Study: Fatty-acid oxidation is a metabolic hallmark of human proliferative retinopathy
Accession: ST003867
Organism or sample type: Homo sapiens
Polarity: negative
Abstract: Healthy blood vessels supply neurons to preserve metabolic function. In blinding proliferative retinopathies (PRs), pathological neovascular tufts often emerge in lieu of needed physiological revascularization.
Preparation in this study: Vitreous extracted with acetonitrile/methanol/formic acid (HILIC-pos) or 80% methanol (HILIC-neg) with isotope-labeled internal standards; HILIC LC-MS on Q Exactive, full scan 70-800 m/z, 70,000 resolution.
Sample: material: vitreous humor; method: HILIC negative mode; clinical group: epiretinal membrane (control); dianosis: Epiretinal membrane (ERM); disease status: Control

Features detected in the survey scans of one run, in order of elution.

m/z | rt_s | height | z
176.928 | 254 | 1.9e5 | -
294.843 | 254 | 1.7e5 | -
515.279 | 254 | 1.5e5 | -
163.061 | 254 | 1.5e5 | -
141.011 | 255 | 8.8e5 | -
256.934 | 255 | 3.7e5 | -
282.976 | 255 | 3.6e5 | -
258.931 | 255 | 2.5e5 | -
145.014 | 255 | 2.2e5 | -
74.962 | 255 | 1.4e5 | -
338.938 | 255 | 3.8e5 | -
290.849 | 255 | 2.2e5 | -
214.079 | 255 | 1.8e5 | -
246.008 | 255 | 1.4e5 | -
288.909 | 255 | 8.0e5 | -
339.034 | 255 | 7.6e5 | -
268.901 | 255 | 5.3e5 | -
174.955 | 255 | 4.1e5 | -
246.940 | 255 | 3.9e5 | -
85.029 | 255 | 2.5e5 | -
104.954 | 255 | 2.5e5 | -
94.981 | 255 | 1.5e6 | -
154.947 | 255 | 1.4e6 | -
280.979 | 255 | 1.0e6 | 1
173.958 | 255 | 5.8e5 | -
76.970 | 255 | 4.7e5 | -
168.963 | 255 | 4.1e5 | -
187.973 | 255 | 3.3e5 | -
514.302 | 255 | 2.7e5 | -
141.012 | 256 | 1.3e6 | -
198.976 | 256 | 9.6e5 | -
362.982 | 256 | 7.5e5 | -
285.047 | 256 | 7.2e5 | -
253.021 | 256 | 7.0e5 | -
200.973 | 256 | 3.2e5 | -
301.096 | 256 | 2.9e5 | -
112.986 | 256 | 2.6e5 | -
196.994 | 256 | 2.5e5 | -
188.970 | 256 | 2.3e5 | -
130.944 | 256 | 1.4e5 | -
238.968 | 256 | 1.4e5 | -
102.957 | 256 | 6.5e5 | -
541.338 | 256 | 2.7e5 | -
299.063 | 256 | 1.5e5 | -
296.927 | 256 | 1.4e5 | -
488.287 | 256 | 5.5e5 | -
141.026 | 256 | 3.0e5 | -
275.072 | 256 | 2.5e5 | -
671.336 | 256 | 1.4e5 | -
129.019 | 257 | 1.7e6 | -
461.269 | 257 | 1.1e6 | -
100.934 | 257 | 4.9e5 | -
444.985 | 257 | 2.7e5 | -
320.972 | 257 | 2.4e5 | -
418.226 | 257 | 2.4e5 | -
484.274 | 257 | 1.5e5 | -
85.029 | 257 | 1.4e5 | -
348.966 | 257 | 1.3e5 | -
501.299 | 257 | 5.6e5 | 1
517.294 | 257 | 4.9e5 | 1
364.979 | 257 | 2.3e5 | -
489.263 | 257 | 1.8e5 | -
460.237 | 257 | 1.8e5 | -
504.281 | 257 | 1.7e5 | -
531.310 | 257 | 1.7e5 | -
474.253 | 257 | 1.7e5 | -
146.983 | 257 | 1.7e5 | -
267.036 | 257 | 1.7e5 | -
458.258 | 257 | 1.6e5 | -
325.213 | 257 | 1.4e5 | -
475.284 | 257 | 5.1e5 | 1
309.218 | 257 | 2.3e5 | -
402.975 | 257 | 1.4e5 | -
99.007 | 257 | 1.4e6 | -
212.065 | 257 | 3.5e5 | -
141.030 | 257 | 1.9e5 | -
178.088 | 257 | 1.6e5 | -
503.279 | 258 | 7.1e5 | -
462.272 | 258 | 2.9e5 | -
505.276 | 258 | 2.5e5 | -
137.036 | 258 | 2.2e5 | -
515.299 | 258 | 2.1e5 | -
543.310 | 258 | 1.5e5 | -
463.265 | 258 | 3.8e5 | -
261.128 | 258 | 1.6e5 | -
212.086 | 258 | 3.4e5 | -
113.022 | 258 | 1.6e6 | -
145.098 | 259 | 1.3e6 | -
283.029 | 259 | 2.0e5 | -
130.087 | 259 | 2.1e5 | -
445.297 | 259 | 1.4e5 | -
141.022 | 259 | 1.7e6 | -
141.011 | 259 | 1.5e6 | -
469.030 | 259 | 1.3e6 | -
209.004 | 259 | 9.5e5 | -
196.073 | 259 | 6.3e5 | 1
171.028 | 259 | 4.6e5 | -
128.005 | 259 | 4.2e5 | -
331.000 | 259 | 2.3e5 | -
141.070 | 259 | 2.2e5 | -
307.028 | 259 | 1.8e5 | -
580.387 | 259 | 1.7e5 | -
593.332 | 259 | 1.4e5 | -
345.016 | 259 | 1.0e6 | -
291.008 | 259 | 1.0e6 | -
388.030 | 259 | 5.2e5 | -
213.074 | 259 | 2.8e5 | -
359.032 | 259 | 2.2e5 | -
427.019 | 260 | 6.0e5 | -
551.032 | 260 | 5.2e5 | 1
482.302 | 260 | 4.1e5 | -
149.046 | 260 | 2.3e5 | -
195.025 | 260 | 2.1e5 | -
633.038 | 260 | 1.9e5 | -
235.064 | 260 | 1.6e5 | -
365.242 | 260 | 1.5e5 | -
212.084 | 260 | 3.4e5 | -
75.009 | 260 | 2.9e5 | -
533.309 | 260 | 1.6e5 | -
599.381 | 260 | 3.6e5 | -
442.271 | 260 | 3.2e5 | 1
142.023 | 260 | 2.7e5 | -
143.991 | 261 | 2.0e5 | -
171.139 | 261 | 1.5e5 | -
85.028 | 261 | 1.4e5 | -
673.378 | 261 | 1.4e5 | -
613.399 | 261 | 1.4e5 | -
129.006 | 261 | 1.3e5 | -
467.302 | 261 | 9.2e5 | -
227.101 | 261 | 7.5e5 | -
373.011 | 261 | 6.0e5 | -
213.086 | 261 | 4.0e5 | -
508.317 | 261 | 3.3e5 | -
451.308 | 261 | 3.3e5 | -
439.307 | 261 | 2.6e5 | -
225.024 | 261 | 2.0e5 | -
199.107 | 261 | 1.9e5 | -
195.058 | 261 | 1.7e5 | -
212.089 | 261 | 1.4e5 | -
525.344 | 261 | 1.4e6 | 1
257.046 | 261 | 8.4e5 | -
481.318 | 261 | 4.8e5 | -
131.083 | 261 | 4.7e5 | -
635.360 | 261 | 3.7e5 | -
581.371 | 261 | 3.0e5 | -
509.022 | 261 | 2.8e5 | -
513.329 | 261 | 2.6e5 | -
661.376 | 261 | 1.9e5 | -
637.358 | 261 | 1.6e5 | -
207.059 | 261 | 1.6e5 | -
299.117 | 262 | 6.7e5 | -
277.028 | 262 | 3.9e5 | -
535.328 | 262 | 2.8e5 | -
510.295 | 262 | 1.8e5 | -
146.102 | 262 | 1.6e5 | -
537.017 | 262 | 1.5e5 | -
521.312 | 262 | 1.4e5 | -
413.003 | 262 | 1.4e5 | -
466.271 | 262 | 1.3e5 | -
495.333 | 262 | 1.6e5 | -
166.994 | 262 | 1.5e5 | -
552.358 | 262 | 1.4e5 | -
468.287 | 262 | 1.1e6 | 1
492.286 | 262 | 4.4e5 | -
406.250 | 262 | 4.2e5 | -
175.035 | 262 | 3.4e5 | -
567.355 | 262 | 1.8e5 | -
235.064 | 262 | 1.7e5 | -
248.997 | 262 | 1.6e5 | -
278.154 | 262 | 3.3e5 | -
470.033 | 262 | 2.0e5 | -
496.281 | 262 | 1.9e5 | -
333.262 | 262 | 1.3e5 | -
365.223 | 263 | 6.7e5 | -
450.294 | 263 | 2.8e5 | -
568.388 | 263 | 1.7e5 | -
425.244 | 263 | 1.5e5 | -
145.098 | 263 | 1.7e6 | -
494.302 | 263 | 1.2e6 | -
551.359 | 263 | 3.2e5 | -
213.075 | 263 | 2.7e5 | -
455.014 | 263 | 2.7e5 | -
243.031 | 263 | 2.2e5 | -
419.281 | 263 | 1.5e5 | -
141.023 | 263 | 1.7e6 | -
105.019 | 263 | 6.5e5 | -
513.307 | 263 | 2.4e5 | -
270.101 | 263 | 2.0e5 | -
506.302 | 263 | 1.7e5 | -
299.063 | 263 | 1.6e5 | -
119.035 | 263 | 2.3e5 | -
488.287 | 263 | 1.8e5 | -
486.316 | 264 | 5.6e5 | -
543.354 | 264 | 1.5e5 | -
141.012 | 264 | 1.5e6 | -
499.329 | 264 | 5.5e5 | -
191.056 | 264 | 5.1e5 | -
527.323 | 264 | 2.9e5 | -
495.304 | 264 | 2.6e5 | -
142.023 | 264 | 2.3e5 | -
